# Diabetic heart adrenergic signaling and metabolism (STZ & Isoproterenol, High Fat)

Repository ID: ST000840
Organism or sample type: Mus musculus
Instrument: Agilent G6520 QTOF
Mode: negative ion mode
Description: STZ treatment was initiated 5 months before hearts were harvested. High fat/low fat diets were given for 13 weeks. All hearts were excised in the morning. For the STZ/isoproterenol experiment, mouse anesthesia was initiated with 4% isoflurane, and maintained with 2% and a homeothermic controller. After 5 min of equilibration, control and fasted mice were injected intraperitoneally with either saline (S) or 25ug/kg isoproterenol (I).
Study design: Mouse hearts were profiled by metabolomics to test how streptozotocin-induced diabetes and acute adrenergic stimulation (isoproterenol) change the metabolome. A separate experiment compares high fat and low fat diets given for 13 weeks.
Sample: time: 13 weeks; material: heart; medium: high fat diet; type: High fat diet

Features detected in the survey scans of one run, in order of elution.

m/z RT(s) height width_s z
817.003 1162 1.1e3 8 -
1066.121 1162 1.0e3 11 1
562.999 1162 8.8e2 9 -
571.005 1162 8.7e2 9 -
211.061 1162 8.5e2 9 -
429.000 1163 4.1e3 13 -
435.045 1163 3.7e3 16 -
300.964 1163 2.8e3 13 -
612.095 1163 2.4e3 5 -
160.951 1163 1.9e3 15 -
801.029 1163 1.6e3 9 -
231.000 1163 1.3e3 8 -
344.966 1163 1.3e3 7 -
560.989 1163 9.8e2 9 -
300.962 1164 2.9e3 11 1
332.945 1164 2.6e3 7 -
492.933 1164 1.9e3 9 1
542.983 1164 1.5e3 10 -
240.997 1164 1.2e3 14 -
489.251 1164 9.1e2 7 -
642.103 1165 3.2e3 8 -
206.057 1165 1.3e3 11 -
280.990 1165 1.1e3 12 -
338.974 1165 9.2e2 13 -
318.963 1166 2.4e3 19 -
552.074 1166 2.4e3 9 -
134.038 1166 1.9e3 8 -
564.027 1166 1.5e3 8 -
156.929 1166 8.8e2 13 -
378.953 1168 3.0e3 9 -
174.934 1168 2.3e3 8 -
480.046 1168 1.3e3 6 -
252.901 1169 2.8e3 8 -
394.929 1169 1.7e3 11 -
134.904 1169 1.7e3 6 -
246.955 1169 1.5e3 14 -
664.090 1169 1.5e3 10 1
307.065 1169 8.9e2 7 -
118.933 1170 3.5e3 9 -
266.926 1170 2.6e3 8 -
